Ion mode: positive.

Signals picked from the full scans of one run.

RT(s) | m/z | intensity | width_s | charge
366 | 154.988 | 4.8e1 | 31 | -
370 | 576.170 | 4.4e1 | 7 | -
370 | 159.964 | 3.7e1 | 14 | -
374 | 575.160 | 1.2e2 | 17 | -
376 | 576.166 | 4.7e1 | 7 | -
377 | 112.966 | 3.5e1 | 6 | -
377 | 111.985 | 3.7e1 | 12 | -
379 | 182.976 | 3.7e1 | 4 | -
380 | 525.182 | 7.7e1 | 9 | -
380 | 596.103 | 5.4e1 | 4 | -
381 | 191.142 | 4.7e1 | 9 | -
383 | 596.096 | 4.8e1 | 4 | 1
383 | 112.969 | 3.6e1 | 10 | -
387 | 182.976 | 5.3e1 | 5 | -
387 | 102.014 | 4.5e1 | 3 | -
388 | 111.981 | 4.6e1 | 12 | -
391 | 141.962 | 8.7e1 | 4 | -
392 | 156.973 | 3.6e1 | 5 | -
396 | 154.991 | 5.3e1 | 7 | -
396 | 111.983 | 4.8e1 | 24 | -
403 | 154.989 | 5.7e1 | 11 | -
407 | 102.014 | 5.8e1 | 19 | -
411 | 186.956 | 1.2e2 | 128 | -
414 | 158.002 | 1.2e2 | 382 | -
419 | 182.979 | 4.1e1 | 4 | -
419 | 154.988 | 5.3e1 | 13 | -
427 | 163.039 | 4.0e1 | 5 | -
430 | 102.013 | 5.5e1 | 57 | -
435 | 111.984 | 4.6e1 | 17 | -
437 | 130.967 | 1.3e2 | 279 | -
437 | 112.966 | 3.7e1 | 27 | -
438 | 169.978 | 3.7e1 | 23 | -
439 | 115.965 | 3.6e1 | 55 | -
441 | 141.960 | 9.3e1 | 269 | -
451 | 128.951 | 9.8e1 | 306 | 1
452 | 154.990 | 5.8e1 | 34 | -
452 | 143.040 | 3.5e1 | 7 | -
463 | 111.981 | 4.7e1 | 11 | -
466 | 159.966 | 3.6e1 | 27 | -
466 | 112.966 | 3.6e1 | 20 | -
